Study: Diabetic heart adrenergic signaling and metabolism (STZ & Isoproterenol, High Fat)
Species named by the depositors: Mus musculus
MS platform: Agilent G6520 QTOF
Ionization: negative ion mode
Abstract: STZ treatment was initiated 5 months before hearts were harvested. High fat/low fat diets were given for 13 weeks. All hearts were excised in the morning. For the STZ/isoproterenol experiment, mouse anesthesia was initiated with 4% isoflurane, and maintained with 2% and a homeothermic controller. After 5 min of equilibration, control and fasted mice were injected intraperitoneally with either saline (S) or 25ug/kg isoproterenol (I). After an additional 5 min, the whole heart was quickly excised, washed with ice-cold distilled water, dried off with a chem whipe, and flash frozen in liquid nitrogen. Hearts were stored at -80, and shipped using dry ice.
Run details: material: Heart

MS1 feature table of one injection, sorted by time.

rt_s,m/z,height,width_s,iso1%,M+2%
1701,338.876,9.3e2,44,-,-
1701,280.888,8.5e2,14,-,-
1701,192.056,8.4e2,7,-,-
1702,310.887,9.6e2,8,-,-
1703,473.261,1.0e3,53,-,-
1704,695.147,1.3e3,34,50,-
1704,369.221,1.3e3,48,-,-
1704,159.834,1.2e3,210,-,-
1704,330.959,1.0e3,15,-,-
1704,491.250,9.0e2,19,-,-
1704,409.225,8.7e2,18,-,-
1704,350.841,8.5e2,88,-,-
1704,463.127,7.2e2,17,-,-
1704,470.232,6.7e2,88,-,-
1705,316.865,1.2e3,38,-,-
1705,475.276,8.1e2,6,-,-
1705,313.239,7.2e2,50,-,-
1705,347.192,6.8e2,6,-,-
1706,440.848,7.5e2,48,-,-
1706,831.254,6.8e2,25,-,-
1707,269.234,8.4e2,16,-,-
1708,430.953,1.3e3,121,-,-
1708,466.106,8.8e2,24,-,-
1708,444.222,7.8e2,55,-,-
1708,459.275,6.9e2,8,-,-
1708,334.125,6.9e2,56,-,-
1708,415.231,6.7e2,8,-,-
1710,333.251,1.2e3,46,-,-
1710,358.861,8.9e2,63,-,-
1710,337.879,8.7e2,7,-,-
1710,448.242,8.5e2,12,-,-
1710,339.016,7.5e2,41,-,-
1710,120.024,7.0e2,14,-,-
1711,581.339,9.3e2,47,-,-
1711,209.923,8.1e2,11,-,-
1711,699.352,7.8e2,19,-,-
1711,434.267,7.2e2,5,-,-
1712,442.112,1.1e3,9,-,-
1712,393.269,9.0e2,28,-,-
1712,212.068,6.9e2,19,-,-
1713,256.221,1.1e3,51,-,-
1713,480.948,9.1e2,60,-,-
1713,443.223,8.9e2,52,-,-
1713,603.928,7.7e2,6,-,-
1714,380.952,1.1e3,9,-,-
1714,249.024,1.1e3,8,-,-
1714,446.228,1.1e3,32,-,-
1714,408.254,7.0e2,6,-,-
1715,361.170,9.4e2,59,-,-
1715,463.267,7.4e2,9,-,-
1716,503.254,8.1e2,58,-,-
1716,132.858,7.1e2,96,-,-
1716,276.917,6.9e2,29,-,-
1717,202.042,8.0e2,40,-,-
1717,494.946,7.7e2,30,-,-
1718,253.007,9.3e2,40,-,-
1718,273.868,8.4e2,45,-,-
1718,475.269,7.1e2,14,-,-
1719,443.216,7.9e2,7,-,-
1719,448.249,7.6e2,21,-,-
1720,984.959,7.8e2,31,-,-
1720,475.278,6.7e2,14,-,-
1721,380.880,7.9e2,11,-,-
1722,463.252,8.6e2,16,-,-
1722,230.971,7.7e2,18,-,-
1722,334.131,7.0e2,8,-,-
1725,494.940,7.6e2,8,-,-
1725,302.909,7.5e2,19,-,-
1726,293.161,9.4e2,48,-,-
1726,673.333,7.3e2,13,-,-
1727,661.170,1.1e3,22,41,-
1727,697.145,7.7e2,63,-,-
1727,489.263,9.1e2,6,-,-
1727,338.877,7.4e2,5,-,-
1727,284.251,7.2e2,21,-,-
1728,134.962,6.8e2,36,-,-
1729,345.071,8.3e2,36,-,-
1729,463.258,7.6e2,16,-,-
1729,209.920,6.7e2,15,-,-
1730,316.863,1.1e3,23,-,-
1730,188.927,8.8e2,18,-,-
1730,311.151,7.7e2,17,-,-
1730,475.268,7.2e2,16,-,-
1731,280.889,7.8e2,28,-,-
1732,209.055,8.3e2,52,-,-
1732,302.912,7.6e2,40,-,-
1732,291.080,6.7e2,9,-,-
1733,449.267,1.0e3,51,-,-
1733,195.015,6.7e2,18,-,-
1733,600.211,6.7e2,23,-,-
1735,337.882,1.1e3,43,-,-
1735,335.885,9.4e2,135,-,-
1735,517.253,7.1e2,34,-,-
1735,120.028,7.1e2,34,-,-
1735,404.206,7.1e2,14,-,-
1736,479.280,6.7e2,10,-,-
1737,358.865,7.7e2,13,-,-
1738,380.880,7.2e2,7,-,-
1738,273.866,6.8e2,12,-,-
1739,176.884,1.3e3,10,-,-
1739,635.325,8.1e2,10,-,-
1739,477.252,6.8e2,8,-,-
1740,691.947,1.3e3,177,-,-
1740,407.135,8.4e2,14,-,-
1741,209.919,8.7e2,12,-,-
1742,489.257,1.3e3,41,-,-
1742,156.936,8.5e2,13,-,-
1743,494.939,9.3e2,19,-,-
1743,709.197,9.2e2,38,-,-
1743,157.112,7.4e2,58,-,-
1744,230.906,9.1e2,6,-,-
1744,673.331,8.8e2,11,-,-
1745,280.887,8.0e2,5,-,-
1745,241.201,7.3e2,32,-,-
1746,290.046,7.7e2,36,-,-
1746,338.875,7.4e2,27,-,-
1747,339.013,7.5e2,12,-,-
1747,1009.964,6.9e2,109,-,-
1748,259.904,1.2e3,7,-,-
1748,337.883,9.9e2,12,-,-
1750,156.940,8.7e2,8,-,-
1751,248.958,1.1e3,12,-,-
1751,311.148,8.2e2,13,-,-
1751,637.307,8.1e2,15,-,-
1751,444.111,7.1e2,40,-,-
1752,274.036,9.4e2,23,-,-
1752,287.896,9.2e2,73,-,-
1752,192.898,7.0e2,69,-,-
1752,195.020,6.8e2,17,-,-
1753,407.137,7.6e2,20,-,-
1754,501.245,8.0e2,27,-,-
1755,432.241,1.0e3,32,-,-
1756,416.250,9.0e2,13,-,-
1756,209.057,8.1e2,8,-,-
1757,461.261,1.1e3,29,-,-
1757,273.867,8.3e2,16,-,-
1757,291.080,7.7e2,27,-,-
1758,636.183,7.8e2,26,-,-
1758,475.276,7.5e2,18,-,-
1758,120.028,7.0e2,32,-,-
1759,156.937,1.2e3,39,-,-
1759,248.961,1.2e3,8,-,-
1760,280.967,1.1e3,79,-,-
1761,318.864,7.4e2,18,-,-
1764,260.905,1.1e3,32,-,-
1764,212.068,8.0e2,43,-,-
1764,339.017,8.0e2,9,-,-
1764,332.896,6.9e2,12,-,-
1765,318.131,1.0e3,27,-,-
1766,241.204,7.8e2,37,-,-
1767,519.087,1.1e3,70,-,-
1767,290.044,7.5e2,14,-,-
1767,280.887,7.5e2,41,-,-
1767,404.210,7.4e2,32,-,-
1767,345.066,7.3e2,11,-,-
1768,327.009,1.1e3,75,-,-
1768,274.868,9.6e2,36,-,-
1768,473.260,8.3e2,29,-,-
1768,480.946,7.8e2,28,-,-
1769,461.262,1.1e3,37,-,-
1769,302.910,6.9e2,12,-,-
1770,515.258,8.9e2,140,-,-
1770,209.057,8.3e2,18,-,-
1770,241.200,7.9e2,8,-,-
1770,444.952,7.5e2,62,-,-
1771,314.888,1.1e3,66,-,-
1773,380.957,1.3e3,76,-,-
1773,227.188,1.3e3,82,-,-
1773,311.153,8.8e2,16,-,-
1773,443.220,7.8e2,16,-,-
1774,525.312,7.7e2,64,-,-
1774,380.885,6.8e2,12,-,-
1775,358.861,8.4e2,42,-,-
1775,673.338,6.7e2,15,-,-
1776,938.957,1.0e3,216,-,-
1776,965.961,7.4e2,17,-,-
1777,416.248,8.3e2,21,-,-
1778,361.167,9.8e2,12,-,-
1778,332.902,7.4e2,13,-,-
1779,332.898,7.0e2,12,-,-
1780,561.292,8.7e2,49,-,-
1780,188.929,6.7e2,27,-,-
1781,345.072,8.7e2,10,-,-
1781,311.150,7.5e2,11,-,-
1782,691.946,1.0e3,128,-,-
1782,253.005,9.7e2,45,-,-
1782,291.079,7.9e2,5,-,-
1782,234.986,7.1e2,11,-,-
1782,195.016,7.0e2,19,-,-
1783,176.890,1.3e3,12,-,-
1783,487.259,1.0e3,12,-,-
1783,130.984,1.0e3,32,-,-
1783,256.221,9.4e2,24,-,-
1783,828.956,8.9e2,178,-,-
1783,209.055,7.1e2,19,-,-
1783,230.972,6.7e2,55,-,-
1784,448.244,7.7e2,22,-,-
1784,302.914,7.1e2,8,-,-
1784,479.277,7.0e2,10,-,-
1785,432.245,8.8e2,14,-,-
1785,138.931,8.1e2,130,-,-
1785,480.951,6.8e2,23,-,-
1786,603.934,8.1e2,106,-,-
1786,311.155,7.6e2,9,-,-
1787,396.840,9.0e2,17,-,-
1787,311.892,7.0e2,17,-,-
1787,290.048,6.8e2,16,-,-
1788,396.845,8.7e2,11,-,-
1788,256.224,7.5e2,8,-,-
1789,156.940,8.5e2,16,-,-
1789,314.893,8.0e2,7,-,-
1789,475.278,7.0e2,15,-,-
1789,445.219,6.9e2,7,-,-
1790,337.880,8.3e2,16,-,-
1790,202.041,7.9e2,53,-,-
1791,193.044,8.2e2,97,-,-
1792,136.881,1.2e3,97,-,-
1792,489.256,7.5e2,20,-,-
1793,338.876,8.3e2,34,-,-
1793,293.162,8.1e2,31,-,-
1793,637.185,7.9e2,13,-,-
1794,487.254,8.7e2,5,-,-
1794,407.140,7.5e2,8,-,-
1794,1004.969,6.7e2,207,-,-
1795,318.866,8.0e2,57,-,-
1796,176.887,1.2e3,8,-,-
1796,711.911,8.0e2,66,-,-
1799,302.912,7.4e2,17,-,-
1800,291.079,8.9e2,11,-,-
1800,311.153,7.9e2,29,-,-
1800,261.112,7.0e2,37,-,-
1801,176.891,1.3e3,10,-,-
1802,795.281,1.1e3,42,-,-
1802,380.884,8.6e2,17,30,-
1802,334.125,7.9e2,20,-,-
1802,209.057,6.9e2,13,-,-
1803,314.888,9.4e2,30,-,-
1803,234.983,8.1e2,14,-,-
1804,176.887,1.3e3,7,-,-
1804,422.211,1.0e3,144,-,-
1804,466.105,8.3e2,91,-,-
1805,327.010,1.1e3,40,-,-
1807,284.252,8.2e2,50,-,-
1808,519.085,8.9e2,42,-,-
1808,157.113,7.6e2,16,-,-
1809,396.843,9.7e2,44,-,-
1809,155.936,9.1e2,153,-,-
1809,345.073,9.0e2,68,-,-
1809,461.257,8.4e2,11,-,-
1809,364.873,6.8e2,28,-,-
1810,525.314,9.4e2,42,-,-
1810,253.005,8.3e2,22,-,-
1810,416.246,8.2e2,26,-,-
1811,318.131,1.2e3,70,-,-
1811,432.247,8.7e2,10,-,-
1811,561.294,8.1e2,25,-,-
1811,156.942,7.5e2,6,-,-
1811,332.898,6.9e2,16,-,-
1812,290.044,8.3e2,26,-,-
1812,293.163,7.3e2,23,-,-
1812,473.255,6.9e2,11,-,-
1813,480.948,8.7e2,41,-,-
1814,407.135,8.2e2,8,-,-
1814,489.254,7.7e2,30,-,-
1814,276.913,7.3e2,6,-,-
1815,280.966,8.5e2,28,-,-
1815,313.890,6.8e2,28,-,-
1817,487.258,1.0e3,64,-,-
1818,330.905,1.2e3,17,-,-
1819,192.057,1.1e3,81,-,-
1820,432.241,9.1e2,30,-,-
1820,256.222,8.3e2,28,-,-
1820,444.115,7.4e2,51,-,-
1821,337.881,8.9e2,98,-,-
1822,273.869,9.1e2,20,-,-
1822,407.140,7.2e2,14,-,-
1822,254.889,6.7e2,6,-,-
1823,188.926,9.3e2,24,-,-
1823,293.160,7.4e2,27,-,-
1823,171.126,6.9e2,33,-,-
1823,463.272,6.9e2,22,-,-
1824,249.023,1.2e3,21,-,-
1824,339.180,7.0e2,6,-,-
1826,958.196,1.1e3,7,-,-
1826,311.150,7.4e2,22,-,-
1827,230.972,1.0e3,41,-,-
1827,284.249,8.5e2,12,-,-
1829,430.956,9.8e2,18,-,-
1831,196.892,1.3e3,34,-,-
1831,249.019,1.0e3,13,-,-
1831,407.251,9.2e2,11,-,-
1831,314.892,8.1e2,9,-,-
1832,310.883,7.1e2,83,-,-
1833,287.896,8.8e2,23,-,-
1833,280.970,7.8e2,20,-,-
1833,276.916,7.7e2,31,-,-
1833,380.877,7.0e2,7,-,-
1833,407.135,6.8e2,7,-,-
1834,292.874,1.2e3,28,-,-
1834,253.007,9.4e2,16,-,-
1834,141.005,9.2e2,48,-,-
1835,290.046,6.7e2,14,-,-
1836,433.274,1.0e3,16,-,-
1837,260.905,1.0e3,137,-,-
1837,447.247,7.9e2,20,-,-
1837,600.214,7.2e2,11,-,-
1837,380.881,7.1e2,40,-,-
1838,177.027,1.3e3,16,-,-
1838,561.297,1.0e3,57,-,-
1838,445.205,8.1e2,7,-,-
1839,156.938,1.2e3,52,-,-
1839,430.953,1.0e3,84,-,-
1840,316.862,1.1e3,20,-,-
1840,335.886,9.8e2,18,-,-
1841,358.863,6.9e2,58,-,-
1842,273.866,7.4e2,10,-,-
1842,280.888,7.0e2,61,-,-
1842,261.042,6.8e2,56,-,-
1843,261.113,6.7e2,11,-,-
1844,265.012,7.5e2,23,-,-
1845,212.068,9.1e2,76,-,-
1845,416.242,7.4e2,27,-,-
1845,432.238,7.0e2,13,-,-
1846,318.866,8.8e2,45,-,-
1846,234.982,7.6e2,11,-,-
1847,600.207,8.9e2,75,-,-
1847,138.931,7.4e2,22,-,-
1848,174.943,1.2e3,85,-,-
1849,202.041,7.9e2,35,-,-
1849,291.086,7.6e2,11,-,-
1849,444.112,6.8e2,7,-,-
1850,673.333,7.1e2,7,-,-
1850,297.012,6.7e2,19,-,-
1851,330.903,1.2e3,38,-,-
1851,1121.973,9.6e2,312,-,-
1851,339.016,7.9e2,42,-,-
1851,290.043,6.9e2,24,-,-
1851,326.015,6.7e2,19,-,-
1853,253.006,8.3e2,10,-,-
1855,176.884,1.2e3,10,-,-
1855,193.042,1.0e3,35,-,-
1855,180.979,7.3e2,10,-,-
1856,256.223,9.2e2,22,-,-
1856,330.956,8.4e2,9,-,-
1856,432.242,8.1e2,6,-,-
1857,293.162,6.8e2,15,-,-
1858,292.874,1.0e3,69,-,-
1858,693.943,7.2e2,68,-,-
1858,361.170,7.1e2,30,-,-
1859,249.023,1.3e3,30,-,-
1859,519.086,9.5e2,110,-,-
1860,120.025,9.4e2,34,-,-
1861,380.955,1.1e3,64,-,-
1861,318.128,7.0e2,19,-,-
1862,256.221,8.0e2,50,-,-
1863,487.252,8.0e2,27,-,-
1864,984.956,7.8e2,246,-,-
1865,280.967,1.0e3,31,-,-
1866,214.902,8.0e2,13,-,-
1866,416.242,7.3e2,25,-,-
1866,489.256,6.9e2,14,-,-
1867,234.984,8.1e2,20,-,-
1870,227.186,8.0e2,21,-,-
1871,380.882,7.2e2,18,-,-
1872,433.267,7.8e2,10,-,-
1872,195.019,7.7e2,10,-,-
1872,403.285,7.3e2,17,-,-
1873,316.862,8.5e2,13,-,-
1874,152.929,7.3e2,75,-,-
1875,959.940,1.2e3,9,-,-
1876,287.895,7.8e2,40,-,-
1876,272.086,7.4e2,91,-,-
1877,202.043,9.4e2,12,-,-
1877,515.259,9.1e2,8,-,-
1877,280.966,8.4e2,13,-,-
1877,180.979,8.0e2,11,-,-
1877,290.044,7.5e2,23,-,-
1878,318.132,1.2e3,17,-,-
1878,432.236,7.1e2,17,-,-
1879,291.084,8.1e2,19,-,-
1880,358.863,7.5e2,23,-,-
1881,280.968,9.6e2,31,-,-
1882,432.242,9.1e2,27,-,-
1882,339.013,8.2e2,12,-,-
1882,487.251,8.0e2,9,-,-
1884,176.890,1.2e3,13,-,-
1884,202.041,8.5e2,43,-,-
1884,273.868,6.7e2,28,-,-
1885,330.902,1.3e3,161,-,-
1885,318.864,7.6e2,9,-,-
1886,174.049,1.1e3,11,-,-
1886,422.207,1.1e3,40,-,-
1886,234.985,8.1e2,11,-,-
1886,339.016,7.4e2,7,-,-
1886,280.885,6.8e2,37,-,-
1887,603.933,7.8e2,72,-,-
1888,234.983,9.2e2,50,-,-
1888,480.947,7.4e2,49,-,-
1888,230.969,7.3e2,12,-,-
1889,274.038,1.0e3,26,-,-
